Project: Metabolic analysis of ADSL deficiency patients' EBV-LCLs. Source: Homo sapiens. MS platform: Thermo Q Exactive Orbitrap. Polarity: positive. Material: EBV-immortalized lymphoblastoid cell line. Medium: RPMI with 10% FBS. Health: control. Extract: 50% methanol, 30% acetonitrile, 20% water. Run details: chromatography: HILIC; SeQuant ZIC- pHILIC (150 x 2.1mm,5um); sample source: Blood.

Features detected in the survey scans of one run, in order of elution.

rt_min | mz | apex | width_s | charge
11.33 | 238.092 | 2.0e5 | 8 | -
11.33 | 548.171 | 2.0e5 | 6 | -
11.33 | 145.134 | 1.8e5 | 147 | -
11.33 | 126.074 | 1.7e5 | 28 | -
11.33 | 408.368 | 1.6e5 | 6 | -
11.33 | 476.307 | 1.5e5 | 76 | -
11.35 | 321.140 | 9.8e5 | 10 | -
11.35 | 315.158 | 6.4e5 | 23 | -
11.35 | 212.106 | 4.4e5 | 37 | -
11.35 | 576.193 | 4.3e5 | 8 | -
11.35 | 167.101 | 2.8e5 | 170 | -
11.35 | 423.183 | 2.8e5 | 9 | -
11.35 | 300.202 | 2.4e5 | 394 | -
11.35 | 427.154 | 2.3e5 | 10 | -
11.35 | 336.140 | 2.1e5 | 9 | -
11.35 | 334.002 | 1.9e5 | 13 | -
11.35 | 199.145 | 1.7e5 | 8 | -
11.35 | 248.170 | 1.6e5 | 10 | -
11.35 | 134.081 | 1.5e5 | 8 | -
11.35 | 162.985 | 1.3e5 | 47 | -
11.37 | 114.091 | 1.1e6 | 45 | -
11.37 | 122.081 | 6.7e5 | 11 | -
11.37 | 157.097 | 2.7e5 | 57 | -
11.37 | 482.405 | 1.5e5 | 81 | -
11.37 | 210.170 | 1.1e5 | 16 | -
11.37 | 205.119 | 1.1e5 | 61 | -
11.37 | 182.118 | 1.0e5 | 8 | -
11.39 | 212.104 | 2.8e5 | 34 | -
11.39 | 125.107 | 1.8e5 | 290 | -
11.39 | 205.109 | 1.4e5 | 6 | -
11.39 | 186.113 | 1.3e5 | 6 | -
11.39 | 133.061 | 1.3e5 | 30 | -
11.39 | 161.092 | 1.2e5 | 14 | -
11.39 | 232.041 | 1.2e5 | 13 | -
11.39 | 158.173 | 1.1e5 | 9 | -
11.39 | 401.248 | 9.4e4 | 10 | -
11.41 | 106.086 | 1.6e5 | 63 | -
11.41 | 187.108 | 1.6e5 | 67 | -
11.41 | 333.169 | 1.5e5 | 38 | -
11.41 | 226.069 | 1.4e5 | 38 | -
11.41 | 177.055 | 1.1e5 | 23 | -
11.41 | 430.072 | 9.2e4 | 9 | -
11.43 | 231.098 | 8.0e5 | 10 | 1
11.43 | 156.077 | 6.6e5 | 32 | -
11.43 | 212.127 | 2.1e5 | 37 | -
11.43 | 146.093 | 1.8e5 | 40 | -
11.43 | 120.066 | 1.7e5 | 63 | -
11.43 | 138.066 | 1.7e5 | 177 | -
11.43 | 452.395 | 1.5e5 | 70 | -
11.43 | 424.363 | 1.3e5 | 73 | -
11.43 | 123.092 | 1.1e5 | 24 | -
11.43 | 268.893 | 1.1e5 | 16 | -
11.43 | 350.327 | 1.1e5 | 23 | -
11.43 | 205.082 | 1.1e5 | 14 | -
11.43 | 192.033 | 9.5e4 | 19 | -
11.43 | 275.258 | 8.4e4 | 14 | -
11.43 | 154.044 | 8.1e4 | 11 | -
11.45 | 88.076 | 9.7e5 | 19 | -
11.45 | 74.096 | 7.1e5 | 16 | -
11.45 | 166.117 | 2.4e5 | 130 | -
11.45 | 102.055 | 1.4e5 | 120 | -
11.45 | 131.082 | 1.2e5 | 393 | -
11.45 | 126.137 | 1.1e5 | 81 | -
11.45 | 112.076 | 1.1e5 | 11 | -
11.45 | 124.059 | 1.0e5 | 16 | -
11.45 | 223.129 | 1.0e5 | 13 | -
11.45 | 103.087 | 1.0e5 | 56 | -
11.45 | 113.071 | 9.9e4 | 10 | -
11.45 | 168.102 | 8.7e4 | 10 | -
11.45 | 221.139 | 8.2e4 | 23 | -
11.47 | 212.082 | 1.3e5 | 25 | -
11.47 | 255.065 | 1.0e5 | 8 | -
11.49 | 184.980 | 1.9e5 | 8 | -
11.49 | 274.910 | 1.4e5 | 11 | -
11.49 | 179.107 | 1.1e5 | 56 | -
11.49 | 256.059 | 1.0e5 | 9 | -
11.49 | 247.129 | 1.0e5 | 54 | -
11.49 | 335.158 | 9.6e4 | 32 | -
11.49 | 254.139 | 8.7e4 | 15 | -
11.52 | 98.984 | 3.7e5 | 6 | -
11.52 | 204.123 | 1.4e5 | 19 | -
11.52 | 378.071 | 1.3e5 | 9 | -
11.52 | 212.011 | 9.8e4 | 29 | -
11.52 | 406.203 | 9.6e4 | 32 | -
11.52 | 526.431 | 9.1e4 | 66 | -
11.54 | 171.077 | 4.4e5 | 5 | -
11.54 | 132.066 | 3.1e5 | 133 | -
11.54 | 234.918 | 2.4e5 | 20 | -
11.54 | 225.135 | 2.0e5 | 72 | -
11.54 | 162.113 | 1.9e5 | 9 | -
11.54 | 148.080 | 1.9e5 | 23 | -
11.54 | 258.110 | 1.6e5 | 6 | -
11.54 | 347.025 | 1.5e5 | 9 | -
11.54 | 468.390 | 1.3e5 | 52 | -
11.54 | 168.069 | 1.1e5 | 20 | -
11.54 | 115.095 | 9.2e4 | 15 | -
11.54 | 153.066 | 9.2e4 | 18 | -
11.54 | 220.182 | 8.7e4 | 66 | -
11.56 | 325.043 | 7.7e5 | 9 | 1
11.56 | 112.051 | 3.3e5 | 15 | -
11.56 | 313.176 | 2.2e5 | 394 | -
11.56 | 560.079 | 2.0e5 | 11 | -
11.56 | 241.031 | 2.0e5 | 13 | -
11.56 | 193.134 | 1.6e5 | 72 | -
11.56 | 137.984 | 1.5e5 | 39 | -
11.56 | 369.007 | 1.5e5 | 9 | -
11.56 | 148.087 | 1.4e5 | 104 | -
11.56 | 309.138 | 1.4e5 | 19 | -
11.56 | 295.166 | 9.8e4 | 22 | -
11.56 | 342.070 | 9.6e4 | 10 | -
11.56 | 240.170 | 9.0e4 | 16 | -
11.56 | 350.987 | 8.4e4 | 39 | -
11.58 | 144.928 | 1.5e5 | 20 | -
11.58 | 309.204 | 1.4e5 | 19 | -
11.58 | 244.118 | 1.3e5 | 19 | -
11.58 | 208.128 | 1.1e5 | 58 | -
11.58 | 231.134 | 8.6e4 | 49 | -
11.60 | 431.073 | 4.3e5 | 9 | -
11.60 | 105.042 | 3.3e5 | 42 | -
11.60 | 136.097 | 2.8e5 | 14 | -
11.60 | 127.087 | 1.9e5 | 306 | -
11.60 | 308.065 | 1.2e5 | 5 | -
11.60 | 95.024 | 9.7e4 | 24 | -
11.60 | 155.107 | 9.2e4 | 8 | -
11.60 | 348.029 | 8.9e4 | 28 | -
11.62 | 275.104 | 8.1e5 | 37 | -
11.62 | 160.181 | 1.4e5 | 39 | -
11.62 | 228.084 | 1.1e5 | 28 | -
11.62 | 269.111 | 1.1e5 | 38 | -
11.62 | 191.066 | 1.1e5 | 11 | -
11.62 | 271.166 | 1.1e5 | 52 | -
11.64 | 203.053 | 6.5e5 | 13 | -
11.64 | 405.200 | 3.2e5 | 43 | -
11.64 | 98.984 | 2.9e5 | 5 | -
11.64 | 262.104 | 2.5e5 | 9 | -
11.64 | 169.058 | 1.8e5 | 23 | -
11.64 | 140.068 | 1.6e5 | 15 | -
11.64 | 425.044 | 1.5e5 | 19 | -
11.64 | 212.061 | 1.5e5 | 16 | -
11.64 | 301.071 | 1.2e5 | 10 | -
11.64 | 284.053 | 1.2e5 | 10 | -
11.64 | 250.093 | 1.1e5 | 14 | -
11.64 | 380.337 | 9.9e4 | 6 | -
11.64 | 234.113 | 9.0e4 | 20 | -
11.66 | 88.076 | 8.3e5 | 10 | -
11.66 | 244.079 | 5.2e5 | 14 | -
11.66 | 126.055 | 3.3e5 | 162 | -
11.66 | 293.085 | 1.8e5 | 9 | -
11.66 | 190.098 | 1.8e5 | 204 | -
11.66 | 203.103 | 1.3e5 | 33 | -
11.66 | 172.133 | 1.1e5 | 101 | -
11.66 | 242.158 | 8.2e4 | 92 | -
11.68 | 138.055 | 9.8e5 | 6 | -
11.68 | 652.053 | 6.1e5 | 11 | 1
11.68 | 674.035 | 2.9e5 | 14 | -
11.68 | 212.065 | 1.9e5 | 5 | -
11.68 | 110.071 | 1.8e5 | 53 | -
11.68 | 298.097 | 1.7e5 | 24 | -
11.68 | 302.064 | 1.7e5 | 10 | -
11.68 | 276.107 | 8.4e4 | 32 | -
11.68 | 432.069 | 8.2e4 | 16 | -
11.71 | 422.036 | 8.4e5 | 10 | 1
11.71 | 193.095 | 7.3e5 | 18 | -
11.71 | 405.010 | 3.9e5 | 10 | -
11.71 | 144.066 | 3.3e5 | 11 | -
11.71 | 168.066 | 2.6e5 | 11 | -
11.71 | 426.991 | 9.6e4 | 8 | -
11.71 | 190.993 | 9.6e4 | 9 | -
11.73 | 234.025 | 2.1e5 | 9 | -
11.73 | 225.149 | 8.6e4 | 21 | -
11.75 | 261.121 | 4.1e5 | 42 | -
11.75 | 161.129 | 3.0e5 | 16 | -
11.75 | 249.135 | 1.7e5 | 107 | -
11.75 | 213.123 | 1.4e5 | 94 | -
11.75 | 96.044 | 1.2e5 | 13 | -
11.75 | 216.014 | 9.8e4 | 6 | -
11.75 | 235.154 | 9.5e4 | 34 | -
11.75 | 283.175 | 8.4e4 | 20 | -
11.77 | 132.077 | 1.0e6 | 10 | -
11.77 | 114.066 | 2.7e5 | 25 | -
11.77 | 246.134 | 1.0e5 | 27 | -
11.77 | 140.021 | 8.4e4 | 23 | -
11.79 | 183.110 | 4.2e5 | 10 | -
11.79 | 209.069 | 9.2e4 | 19 | -
11.79 | 290.161 | 8.6e4 | 37 | -
11.81 | 615.155 | 2.7e5 | 10 | -
11.81 | 274.092 | 1.7e5 | 10 | -
11.81 | 170.129 | 1.2e5 | 39 | -
11.83 | 324.059 | 4.1e5 | 10 | -
11.83 | 111.067 | 2.1e5 | 43 | -
11.83 | 268.893 | 1.4e5 | 11 | -
11.83 | 270.181 | 1.0e5 | 22 | -
11.85 | 122.081 | 7.3e5 | 15 | -
11.85 | 146.165 | 5.1e5 | 44 | -
11.85 | 98.984 | 3.8e5 | 18 | -
11.85 | 234.918 | 2.7e5 | 13 | -
11.85 | 202.922 | 2.6e5 | 11 | -
11.85 | 184.070 | 2.1e5 | 10 | -
11.85 | 103.955 | 1.9e5 | 112 | -
11.85 | 292.103 | 1.4e5 | 11 | -
11.85 | 152.071 | 1.4e5 | 399 | -
11.85 | 235.093 | 1.1e5 | 15 | -
11.85 | 105.954 | 1.1e5 | 78 | -
11.85 | 128.082 | 8.4e4 | 17 | -
11.85 | 162.929 | 8.1e4 | 10 | -
11.87 | 168.946 | 2.9e5 | 14 | -
11.87 | 89.071 | 1.5e5 | 56 | -
11.87 | 274.910 | 1.4e5 | 10 | -
11.87 | 203.956 | 1.3e5 | 14 | -
11.89 | 349.055 | 1.1e6 | 11 | 1
11.89 | 371.036 | 2.5e5 | 11 | -
11.89 | 139.050 | 1.7e5 | 115 | -
11.89 | 393.018 | 1.3e5 | 6 | -
11.89 | 275.258 | 8.8e4 | 18 | -
11.92 | 143.118 | 2.0e5 | 129 | -
11.92 | 247.965 | 1.9e5 | 5 | -
11.92 | 149.100 | 1.3e5 | 375 | -
11.92 | 306.181 | 8.3e4 | 30 | -
11.94 | 137.046 | 5.0e5 | 11 | -
11.94 | 185.990 | 4.5e5 | 8 | -
11.94 | 207.972 | 3.6e5 | 8 | -
11.94 | 332.186 | 2.1e5 | 394 | -
11.94 | 245.150 | 1.7e5 | 60 | -
11.94 | 348.991 | 1.6e5 | 10 | -
11.94 | 87.092 | 1.3e5 | 38 | -
11.94 | 239.089 | 1.2e5 | 15 | -
11.94 | 360.048 | 8.9e4 | 15 | -
11.96 | 205.035 | 1.8e5 | 13 | -
11.96 | 157.029 | 1.1e5 | 42 | -
11.98 | 164.008 | 6.4e5 | 11 | -
11.98 | 218.125 | 5.3e5 | 8 | -
11.98 | 164.930 | 3.5e5 | 6 | -
11.98 | 335.074 | 3.1e5 | 9 | -
11.98 | 198.124 | 1.5e5 | 40 | -
11.98 | 305.949 | 1.5e5 | 4 | -
11.98 | 109.076 | 1.3e5 | 28 | -
11.98 | 220.004 | 1.3e5 | 8 | -
11.98 | 295.150 | 1.2e5 | 8 | -
11.98 | 283.045 | 9.3e4 | 8 | -
12.00 | 559.158 | 2.4e5 | 5 | -
12.00 | 283.967 | 2.3e5 | 6 | -
12.00 | 118.061 | 1.2e5 | 23 | -
12.00 | 382.866 | 1.0e5 | 6 | -
12.00 | 174.087 | 9.6e4 | 20 | -
12.02 | 98.984 | 4.0e5 | 5 | -
12.02 | 212.128 | 1.6e5 | 12 | -
12.02 | 167.082 | 1.6e5 | 192 | -
12.02 | 212.082 | 1.5e5 | 14 | -
12.02 | 148.080 | 1.4e5 | 9 | -
12.02 | 258.110 | 1.2e5 | 9 | -
12.02 | 198.185 | 8.9e4 | 62 | -
12.02 | 349.074 | 8.8e4 | 28 | -
12.02 | 478.835 | 8.5e4 | 25 | -
12.02 | 141.051 | 8.4e4 | 23 | -
12.04 | 639.125 | 6.7e5 | 8 | 1
12.04 | 506.014 | 1.4e5 | 11 | -
12.04 | 217.118 | 1.3e5 | 36 | -
12.04 | 212.179 | 1.0e5 | 60 | -
12.04 | 226.107 | 9.0e4 | 77 | -
12.07 | 450.019 | 4.6e5 | 16 | -
12.07 | 147.984 | 1.5e5 | 106 | -
12.11 | 324.059 | 5.9e5 | 10 | 1
12.11 | 293.098 | 1.6e5 | 18 | -
12.11 | 300.984 | 8.7e4 | 24 | -
12.11 | 158.118 | 8.3e4 | 81 | -
12.15 | 260.011 | 2.3e5 | 52 | -
12.15 | 223.075 | 1.3e5 | 9 | -
12.17 | 98.984 | 5.2e5 | 15 | -
12.17 | 275.935 | 1.0e5 | 37 | -
12.17 | 414.896 | 8.9e4 | 37 | -
12.19 | 373.911 | 1.8e5 | 33 | -
12.19 | 430.862 | 1.7e5 | 35 | -
12.19 | 184.048 | 1.3e5 | 8 | -
12.21 | 243.027 | 1.6e5 | 10 | -
12.21 | 353.921 | 1.3e5 | 24 | -
12.21 | 709.791 | 8.4e4 | 11 | -
12.23 | 176.962 | 2.9e5 | 38 | -
12.23 | 336.894 | 2.9e5 | 25 | -
12.23 | 256.928 | 1.4e5 | 17 | -
12.23 | 279.686 | 1.3e5 | 11 | -
12.23 | 283.019 | 9.9e4 | 10 | -
12.23 | 116.011 | 8.4e4 | 16 | -
12.25 | 203.007 | 1.6e5 | 48 | -
12.25 | 710.078 | 9.4e4 | 13 | -
12.25 | 482.806 | 8.4e4 | 19 | -
12.30 | 447.068 | 1.2e6 | 10 | 1
12.30 | 316.961 | 1.9e5 | 37 | -
12.30 | 228.123 | 1.3e5 | 138 | -
12.30 | 190.957 | 8.6e4 | 33 | -
12.32 | 438.842 | 5.6e5 | 29 | -
12.34 | 460.824 | 3.5e5 | 24 | -
12.34 | 191.066 | 1.7e5 | 9 | -
12.34 | 199.108 | 1.2e5 | 271 | -
12.34 | 180.102 | 1.1e5 | 188 | -
12.36 | 98.984 | 4.7e5 | 11 | -
12.36 | 433.887 | 1.8e5 | 29 | -
12.36 | 166.086 | 1.2e5 | 394 | -
12.36 | 536.820 | 8.1e4 | 8 | -
12.38 | 358.876 | 2.2e5 | 44 | -
12.38 | 188.958 | 1.0e5 | 33 | -
12.40 | 240.925 | 3.8e5 | 60 | -
12.40 | 416.861 | 3.2e5 | 24 | -
12.40 | 218.943 | 1.1e5 | 23 | -
12.40 | 143.107 | 8.5e4 | 54 | -
12.42 | 104.111 | 1.2e6 | 13 | -
12.42 | 88.076 | 1.1e6 | 41 | -
12.42 | 104.096 | 7.8e5 | 16 | -
12.42 | 104.137 | 4.5e5 | 11 | -
12.42 | 104.120 | 2.5e5 | 6 | -
12.42 | 709.933 | 1.8e5 | 9 | -
12.42 | 94.065 | 1.5e5 | 407 | -
12.42 | 111.044 | 1.4e5 | 335 | -
12.42 | 162.076 | 1.2e5 | 9 | -
12.42 | 159.077 | 1.1e5 | 239 | -
12.42 | 414.884 | 1.1e5 | 39 | -
12.42 | 168.102 | 9.9e4 | 24 | -
12.44 | 104.118 | 5.9e5 | 10 | -
12.44 | 104.112 | 5.2e5 | 10 | -
12.44 | 104.136 | 5.1e5 | 11 | -
12.44 | 218.984 | 4.4e5 | 53 | -
12.44 | 104.077 | 4.2e5 | 5 | -
12.44 | 106.111 | 3.7e5 | 13 | -
12.44 | 104.113 | 3.0e5 | 10 | -
12.44 | 484.116 | 1.1e5 | 6 | -
12.44 | 116.107 | 1.1e5 | 11 | -
12.44 | 182.118 | 8.6e4 | 29 | -
12.47 | 188.092 | 2.5e5 | 394 | -
12.47 | 824.095 | 2.1e5 | 5 | -
12.47 | 273.037 | 1.9e5 | 11 | -
12.47 | 104.119 | 1.8e5 | 13 | -
12.47 | 185.092 | 1.4e5 | 69 | -
12.47 | 283.175 | 8.2e4 | 54 | -
12.49 | 104.097 | 4.9e5 | 13 | -
12.49 | 158.081 | 2.9e5 | 392 | -
12.49 | 183.975 | 2.8e5 | 174 | -
12.49 | 104.116 | 1.9e5 | 15 | -
12.49 | 198.113 | 1.5e5 | 332 | -
12.49 | 611.025 | 1.3e5 | 10 | -
12.49 | 185.117 | 1.1e5 | 14 | -
12.49 | 74.060 | 1.1e5 | 44 | -
12.49 | 104.088 | 9.4e4 | 11 | -
12.49 | 181.122 | 9.1e4 | 73 | -
12.49 | 222.097 | 8.9e4 | 59 | -
12.49 | 228.269 | 8.7e4 | 45 | -
12.49 | 520.333 | 8.3e4 | 35 | -
12.51 | 589.044 | 5.2e5 | 10 | 1
12.51 | 706.513 | 3.6e5 | 23 | -
12.51 | 104.078 | 3.6e5 | 13 | -
12.51 | 665.039 | 1.9e5 | 10 | -
12.51 | 567.062 | 1.7e5 | 9 | -
12.51 | 639.124 | 1.4e5 | 13 | -
12.51 | 184.097 | 1.2e5 | 155 | -
12.51 | 196.097 | 1.2e5 | 34 | -
12.51 | 211.108 | 9.9e4 | 38 | -
12.51 | 610.184 | 9.8e4 | 67 | -
12.51 | 128.107 | 9.0e4 | 64 | -
12.53 | 618.199 | 8.0e5 | 24 | -
12.53 | 240.142 | 3.2e5 | 397 | -
12.53 | 170.081 | 2.0e5 | 358 | -
12.53 | 202.107 | 1.8e5 | 372 | -
12.53 | 232.118 | 1.0e5 | 253 | -
12.55 | 98.984 | 4.0e5 | 21 | -
12.55 | 212.106 | 3.0e5 | 40 | -
12.55 | 257.149 | 1.8e5 | 193 | -
12.55 | 706.798 | 1.6e5 | 6 | -
12.55 | 767.007 | 1.3e5 | 11 | -
12.55 | 154.086 | 1.2e5 | 117 | -
12.55 | 115.095 | 1.2e5 | 39 | -
12.55 | 140.071 | 1.1e5 | 224 | -
12.55 | 177.087 | 9.4e4 | 29 | -
12.55 | 214.107 | 9.0e4 | 43 | -
12.55 | 153.091 | 8.7e4 | 39 | -
12.55 | 452.844 | 8.6e4 | 54 | -
12.57 | 291.130 | 7.9e5 | 9 | -
12.57 | 705.939 | 6.7e5 | 21 | -
12.57 | 706.083 | 6.2e5 | 28 | -
12.57 | 706.656 | 2.7e5 | 21 | -
12.57 | 239.149 | 2.1e5 | 117 | -
12.57 | 823.428 | 1.9e5 | 24 | 2
12.57 | 250.988 | 1.9e5 | 59 | -
12.57 | 134.045 | 1.8e5 | 9 | -
12.57 | 720.079 | 1.5e5 | 11 | -
12.57 | 101.060 | 1.4e5 | 364 | -
12.57 | 218.102 | 1.3e5 | 253 | -
12.57 | 251.176 | 1.3e5 | 175 | -
12.57 | 220.118 | 1.2e5 | 64 | -
12.57 | 267.159 | 1.1e5 | 54 | -
12.57 | 215.023 | 8.6e4 | 92 | -
12.57 | 181.097 | 8.2e4 | 26 | -
12.59 | 618.074 | 1.1e6 | 23 | -
12.59 | 617.823 | 8.2e5 | 20 | 2
12.59 | 706.369 | 6.2e5 | 14 | -
12.59 | 436.879 | 1.3e5 | 52 | -
12.59 | 238.092 | 1.2e5 | 14 | -
12.59 | 177.051 | 1.1e5 | 6 | -
12.59 | 169.097 | 9.9e4 | 196 | -
12.59 | 178.107 | 8.8e4 | 68 | -
12.59 | 186.016 | 8.7e4 | 9 | -
12.61 | 706.226 | 7.6e5 | 24 | -
12.61 | 618.450 | 3.3e5 | 18 | -
